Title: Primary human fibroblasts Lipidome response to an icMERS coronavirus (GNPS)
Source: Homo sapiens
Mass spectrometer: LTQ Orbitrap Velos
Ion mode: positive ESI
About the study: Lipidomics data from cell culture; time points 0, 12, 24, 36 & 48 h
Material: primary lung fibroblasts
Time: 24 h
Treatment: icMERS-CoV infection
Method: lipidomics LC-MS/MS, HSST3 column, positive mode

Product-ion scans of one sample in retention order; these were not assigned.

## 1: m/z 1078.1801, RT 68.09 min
524.745 : 522
525.699 : 850
526.670 : 372
552.726 : 524
553.722 : 1000
554.703 : 492

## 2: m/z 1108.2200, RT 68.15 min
296.330 : 24
297.333 : 45
298.338 : 23
552.606 : 167
553.609 : 643
554.613 : 1000
555.616 : 619
556.618 : 168

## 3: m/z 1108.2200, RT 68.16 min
552.842 : 175
553.782 : 671
554.735 : 1000
555.712 : 664
556.698 : 185

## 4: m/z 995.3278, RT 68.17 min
207.044 : 176
208.053 : 64
221.088 : 613
222.066 : 153
223.164 : 134
281.072 : 413
282.152 : 143
283.171 : 161
295.116 : 668
296.193 : 262
297.147 : 200
369.123 : 1000
370.177 : 459
371.203 : 513
443.228 : 104
444.335 : 55
908.199 : 80
909.237 : 83
935.983 : 119
938.011 : 175
978.186 : 807
979.188 : 556

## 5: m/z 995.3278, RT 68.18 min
207.065 : 219
208.043 : 61
221.091 : 606
222.087 : 242
281.081 : 345
282.080 : 150
295.114 : 901
296.142 : 504
369.120 : 1000
370.189 : 702
443.150 : 67
444.238 : 82
740.194 : 38
908.086 : 93
932.968 : 78
934.416 : 51
935.994 : 98
936.992 : 101
938.062 : 91
949.189 : 45
977.154 : 641
978.142 : 564

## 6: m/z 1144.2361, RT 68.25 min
533.532 : 75
539.636 : 47
541.467 : 48
552.862 : 278
556.444 : 50
567.621 : 62
592.791 : 1000
593.601 : 97
759.866 : 90
795.756 : 51
861.887 : 42
891.834 : 87
1012.499 : 56
1028.125 : 46
1032.326 : 44
1070.235 : 40
1084.156 : 88
1108.162 : 60
1111.284 : 53
1112.259 : 275
1126.213 : 331
1127.182 : 104

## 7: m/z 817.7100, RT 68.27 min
184.051 : 1000
185.015 : 170
186.073 : 71
518.626 : 49
520.584 : 58
521.617 : 66
522.577 : 117
545.549 : 112
546.547 : 244
547.618 : 56
548.663 : 106
549.600 : 59
550.622 : 153
571.571 : 62
572.577 : 131
574.604 : 65
676.762 : 76
757.801 : 87
782.904 : 99
798.987 : 86
799.875 : 664
800.818 : 668

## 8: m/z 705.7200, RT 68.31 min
184.031 : 140
393.409 : 30
439.509 : 32
564.711 : 42
574.647 : 234
579.369 : 179
580.484 : 41
631.732 : 34
644.850 : 28
645.741 : 83
646.963 : 41
647.834 : 35
649.824 : 27
659.901 : 47
663.871 : 27
669.798 : 94
670.834 : 47
673.775 : 53
677.857 : 40
686.873 : 241
687.837 : 1000
688.795 : 157

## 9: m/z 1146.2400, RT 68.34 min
538.806 : 31
552.735 : 455
593.956 : 55
594.785 : 1000
608.870 : 32
622.859 : 27
759.833 : 23
1086.237 : 20
1114.198 : 23
1128.200 : 89

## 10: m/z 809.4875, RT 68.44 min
95.085 : 26
109.101 : 25
123.116 : 24
124.999 : 21
146.981 : 82
184.073 : 1000
185.076 : 98
626.583 : 141
750.579 : 47

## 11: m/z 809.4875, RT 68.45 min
184.059 : 214
185.067 : 28
340.028 : 153
417.510 : 424
435.494 : 1000
527.582 : 57
552.771 : 32
555.564 : 45
625.727 : 54
626.702 : 65
684.820 : 33
685.859 : 26
735.716 : 48
749.803 : 213
750.713 : 816
751.817 : 71
752.815 : 45
753.793 : 148
765.988 : 33
790.957 : 257
791.906 : 458
792.776 : 233

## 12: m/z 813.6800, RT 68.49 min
184.019 : 1000
184.830 : 33
208.002 : 55
606.681 : 31
627.696 : 37
628.728 : 171
715.749 : 59
725.826 : 38
726.639 : 55
739.761 : 25
751.671 : 27
753.756 : 87
754.725 : 90
755.843 : 80
757.859 : 31
767.971 : 49
777.986 : 47
781.891 : 63
783.987 : 29
795.123 : 104
795.893 : 909
796.965 : 89

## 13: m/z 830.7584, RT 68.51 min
184.060 : 170
545.592 : 25
559.604 : 59
573.671 : 26
689.809 : 1000
690.797 : 23
771.023 : 51
771.784 : 67
772.900 : 28
794.929 : 21
796.055 : 21
798.966 : 22
812.179 : 29
812.983 : 287
813.903 : 112

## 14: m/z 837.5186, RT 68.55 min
339.961 : 130
445.502 : 532
463.494 : 1000
777.768 : 59
778.716 : 528
780.830 : 39
781.801 : 40
818.856 : 40
820.010 : 140
820.662 : 119

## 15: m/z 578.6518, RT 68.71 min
268.300 : 338
294.315 : 785
322.347 : 359
324.362 : 859
560.612 : 1000
561.616 : 387

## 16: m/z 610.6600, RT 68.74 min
149.044 : 199
221.084 : 275
239.095 : 166
281.050 : 147
285.009 : 334
296.331 : 157
297.333 : 175
299.061 : 244
300.325 : 331
301.328 : 342
302.333 : 67
344.974 : 57
352.392 : 78
353.397 : 125
355.069 : 1000
356.387 : 139
357.392 : 206
400.983 : 128
415.035 : 86
418.994 : 70
591.660 : 231
592.664 : 76

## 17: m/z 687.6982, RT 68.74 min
95.085 : 317
97.101 : 260
109.101 : 489
111.117 : 245
113.059 : 79
121.101 : 78
123.117 : 456
125.132 : 127
135.116 : 72
137.132 : 391
151.148 : 225
155.106 : 100
163.148 : 78
165.127 : 78
165.163 : 164
179.143 : 72
179.179 : 115
183.137 : 135
555.617 : 108
556.618 : 148
669.691 : 131
687.692 : 1000

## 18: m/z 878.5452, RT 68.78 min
184.078 : 502
521.596 : 82
523.803 : 73
595.586 : 237
596.682 : 128
597.614 : 338
598.641 : 298
599.688 : 127
604.775 : 141
623.769 : 130
624.641 : 91
737.800 : 177
766.828 : 81
818.399 : 120
819.103 : 123
819.868 : 235
820.858 : 102
843.856 : 73
846.773 : 101
859.914 : 507
860.955 : 1000
861.808 : 117

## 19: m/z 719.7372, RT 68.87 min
184.015 : 76
491.585 : 66
577.469 : 63
578.622 : 467
645.832 : 58
658.876 : 47
659.788 : 125
660.856 : 92
661.794 : 166
662.727 : 46
663.761 : 45
665.867 : 42
677.891 : 42
683.815 : 149
684.825 : 125
685.873 : 44
686.885 : 48
687.861 : 76
691.960 : 57
700.936 : 324
701.841 : 1000
702.830 : 479

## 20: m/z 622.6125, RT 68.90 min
267.317 : 530
298.369 : 113
300.370 : 232
323.382 : 700
324.404 : 95
370.406 : 584
591.785 : 130
592.867 : 99
604.782 : 1000
605.753 : 217

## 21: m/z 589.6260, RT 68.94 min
151.079 : 98
165.135 : 72
193.155 : 86
267.310 : 54
295.299 : 59
309.341 : 78
337.351 : 88
365.376 : 116
379.405 : 125
393.402 : 113
407.470 : 115
421.436 : 118
435.515 : 137
449.536 : 98
463.537 : 168
477.547 : 120
505.729 : 126
533.630 : 99
553.732 : 53
570.851 : 50
571.692 : 1000
572.715 : 68

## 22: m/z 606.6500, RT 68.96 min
284.299 : 793
284.941 : 28
294.319 : 29
300.350 : 244
312.343 : 50
324.382 : 25
326.386 : 36
338.405 : 28
340.405 : 1000
341.229 : 23
350.409 : 45
356.409 : 241
587.719 : 33
588.721 : 226
589.703 : 75

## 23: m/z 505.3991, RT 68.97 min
111.110 : 37
123.104 : 72
125.116 : 53
137.174 : 48
139.177 : 42
151.153 : 43
193.176 : 57
281.215 : 193
283.100 : 62
295.286 : 39
393.466 : 42
417.195 : 85
431.475 : 34
435.503 : 44
445.546 : 67
447.412 : 78
449.425 : 112
469.696 : 89
486.763 : 83
487.574 : 1000
488.475 : 60
497.017 : 42

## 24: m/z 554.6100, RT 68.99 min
283.319 : 11
296.331 : 205
297.334 : 288
298.338 : 49
300.326 : 23
301.329 : 33
535.600 : 130
536.604 : 58
554.614 : 1000

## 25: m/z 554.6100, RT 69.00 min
535.898 : 1000
536.828 : 57

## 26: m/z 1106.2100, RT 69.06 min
296.330 : 40
297.334 : 30
552.606 : 534
553.610 : 1000
554.613 : 505

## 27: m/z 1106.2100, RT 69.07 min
552.799 : 511
553.742 : 1000
554.681 : 479
555.406 : 27

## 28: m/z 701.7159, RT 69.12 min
309.304 : 71
323.315 : 73
337.356 : 69
351.361 : 76
365.404 : 90
379.418 : 65
393.429 : 77
407.455 : 77
435.518 : 65
449.508 : 84
463.495 : 67
477.548 : 64
491.583 : 67
533.573 : 62
561.666 : 63
575.657 : 67
631.762 : 68
643.821 : 79
645.754 : 69
665.770 : 100
682.969 : 94
683.825 : 1000

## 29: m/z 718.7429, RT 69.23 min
184.094 : 81
379.414 : 24
574.745 : 24
577.617 : 540
630.978 : 21
644.767 : 30
646.895 : 24
658.820 : 49
660.797 : 52
661.767 : 81
662.803 : 104
665.853 : 26
671.844 : 21
672.874 : 30
682.846 : 59
683.896 : 118
685.743 : 39
686.918 : 94
690.905 : 25
699.882 : 145
700.891 : 610
701.856 : 1000

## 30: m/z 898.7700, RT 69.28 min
467.475 : 24
551.628 : 40
598.663 : 32
599.681 : 121
600.664 : 308
601.622 : 303
602.622 : 26
603.660 : 24
863.918 : 44
881.182 : 238
881.906 : 1000
882.669 : 34
